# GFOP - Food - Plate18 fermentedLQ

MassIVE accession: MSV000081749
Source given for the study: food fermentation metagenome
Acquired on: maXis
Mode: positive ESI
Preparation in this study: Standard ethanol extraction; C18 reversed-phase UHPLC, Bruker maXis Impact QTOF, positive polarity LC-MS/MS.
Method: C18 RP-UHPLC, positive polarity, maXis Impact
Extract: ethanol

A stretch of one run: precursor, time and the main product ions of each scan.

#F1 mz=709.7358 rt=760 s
409.2682 30
438.2884 23
467.3102 26
496.3306 34
525.3500 36
554.3699 27
583.3917 35
612.4114 25
641.4332 26
709.7356 999

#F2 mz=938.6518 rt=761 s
409.2680 31
467.3080 30
496.3298 35
525.3514 40
554.3723 30
583.3917 38
612.4163 31
641.4308 30
670.4552 27
938.6500 999

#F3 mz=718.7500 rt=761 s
380.2482 640
409.2658 999
438.2878 894
467.3094 859
496.3318 721
525.3523 560
554.3744 655
583.3922 589
612.4124 633
641.4360 598

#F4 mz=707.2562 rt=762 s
409.2675 961
438.2890 686
467.3076 845
467.8087 686
496.3308 921
525.3511 999
554.3693 866
583.3917 923
612.4161 872
612.9164 740

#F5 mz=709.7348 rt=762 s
409.2685 28
438.2876 27
467.3112 29
496.3304 29
525.3505 42
554.3731 27
583.3916 31
612.4130 25
641.4372 25
709.7354 999

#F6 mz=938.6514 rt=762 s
438.2904 30
467.3104 37
496.3291 31
525.3530 29
554.3713 31
583.3939 33
612.4136 28
641.4319 41
670.9550 25
938.6502 999

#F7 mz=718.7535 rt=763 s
380.2455 786
409.2651 817
438.2879 999
467.3098 851
496.3333 964
525.3512 861
554.3710 857
583.3895 819
641.4319 668
670.4558 761

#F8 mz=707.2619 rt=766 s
380.2455 727
409.2688 645
438.2886 788
467.3103 736
496.3273 784
525.3508 873
554.3730 999
583.3960 705
612.4169 722
641.4358 504

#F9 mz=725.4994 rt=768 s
438.2911 39
496.3307 46
525.3513 48
554.3707 47
583.3938 41
709.4821 41
709.7363 72
709.9918 52
723.9955 999
725.4995 65

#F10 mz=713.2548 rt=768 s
709.4868 178
709.7369 999
709.9871 897
710.2391 639
710.4897 302
710.7417 124
710.9922 58

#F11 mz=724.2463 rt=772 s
409.2679 31
467.3090 30
496.3288 31
525.3511 40
554.3731 30
583.3928 26
612.4133 31
709.7366 28
709.9846 28
724.2462 999

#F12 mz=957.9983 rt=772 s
467.3111 33
496.3286 43
496.8314 27
525.3533 39
554.3745 28
583.3909 36
612.4148 32
670.4537 29
938.6526 43
957.9979 999

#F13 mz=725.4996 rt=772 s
438.2881 44
467.3089 36
496.3300 40
525.3486 37
554.3763 43
612.4138 40
709.7361 52
709.9872 35
723.9953 999
725.4985 70

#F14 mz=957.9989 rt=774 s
409.2686 35
438.2869 33
467.3073 29
496.3303 36
525.3501 42
554.3722 38
583.3972 34
612.4103 33
938.6541 44
957.9990 999

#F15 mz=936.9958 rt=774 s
438.2903 782
438.7867 604
496.3312 861
496.8315 567
525.3539 999
554.3722 918
583.3928 724
612.4124 609
641.4341 594
670.4567 722

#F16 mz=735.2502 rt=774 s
226.9545 58
438.2874 101
467.3047 56
554.8821 48
641.4364 68
670.4552 57
723.9962 180
724.2451 102
733.5569 51
735.2531 999

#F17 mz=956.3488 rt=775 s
409.2684 767
438.2892 661
467.3093 881
496.3298 727
525.3542 744
554.3734 999
583.3955 973
612.4133 783
641.4352 819
670.4577 653

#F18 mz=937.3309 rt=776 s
409.2696 999
438.2852 572
467.3065 931
496.3273 813
525.3504 675
525.8553 631
583.3926 850
612.4118 828
670.4520 778
699.4794 666

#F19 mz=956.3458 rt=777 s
438.2877 713
467.3099 733
496.3283 842
525.3527 999
525.8536 704
554.3724 869
583.3934 819
612.4136 827
612.9186 776
641.4350 676

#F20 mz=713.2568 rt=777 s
467.3143 23
505.3370 23
709.4821 134
709.7365 948
709.9879 999
710.2380 682
710.4894 303
710.7401 147
710.9912 34
711.4297 23

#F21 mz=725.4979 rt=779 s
438.2885 37
467.3068 42
496.3292 37
525.3492 40
554.3749 41
583.3923 33
612.4149 40
670.4565 32
723.9955 999
725.5002 60

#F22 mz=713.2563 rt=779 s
525.3515 38
554.3698 31
641.4376 29
709.4845 191
709.7349 999
709.9886 976
710.2362 622
710.4877 338
710.7355 167
710.9889 71

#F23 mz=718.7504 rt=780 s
409.2694 703
415.9404 671
438.2881 827
467.3084 999
496.3335 909
525.3514 899
554.3691 898
583.3907 694
612.4158 765
641.4351 722

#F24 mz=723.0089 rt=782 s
438.2867 814
467.3107 997
496.3279 858
525.3531 820
525.8514 634
554.3708 999
554.8738 662
583.3933 840
612.4133 704
641.4387 661

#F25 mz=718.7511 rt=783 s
380.2473 735
409.2670 917
438.2900 999
467.3091 767
473.9803 642
496.3315 850
525.3544 799
554.3727 773
583.3949 719
612.4176 777

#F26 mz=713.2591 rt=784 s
117.0922 61
438.2893 60
525.3514 58
554.3676 65
709.4875 193
709.7371 983
709.9870 999
710.2387 764
710.4886 385
710.7421 150

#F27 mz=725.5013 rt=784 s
409.2695 39
438.2862 53
467.3071 46
496.3297 51
554.3726 48
583.3942 42
641.4357 42
670.4584 35
723.9957 999
725.5001 57

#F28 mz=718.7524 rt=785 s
380.2468 807
409.2675 999
435.2882 612
438.2877 716
467.3088 723
496.3312 785
525.3527 718
554.3740 684
583.3891 610
612.4120 715

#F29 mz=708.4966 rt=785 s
108.0853 659
175.1351 735
380.2517 659
389.2498 635
409.2705 716
438.2872 969
467.3112 999
525.3528 759
621.4135 721
641.4326 699

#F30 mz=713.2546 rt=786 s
371.2418 70
409.2686 93
438.2901 73
496.3307 90
709.4827 207
709.7370 944
709.9875 999
710.2374 712
710.4858 315
710.7410 117

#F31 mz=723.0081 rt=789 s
226.9517 999
409.2618 832
438.2885 420
496.3279 456
525.3515 568
554.3741 460
583.3948 681
612.4107 460
641.4399 505
709.9963 472
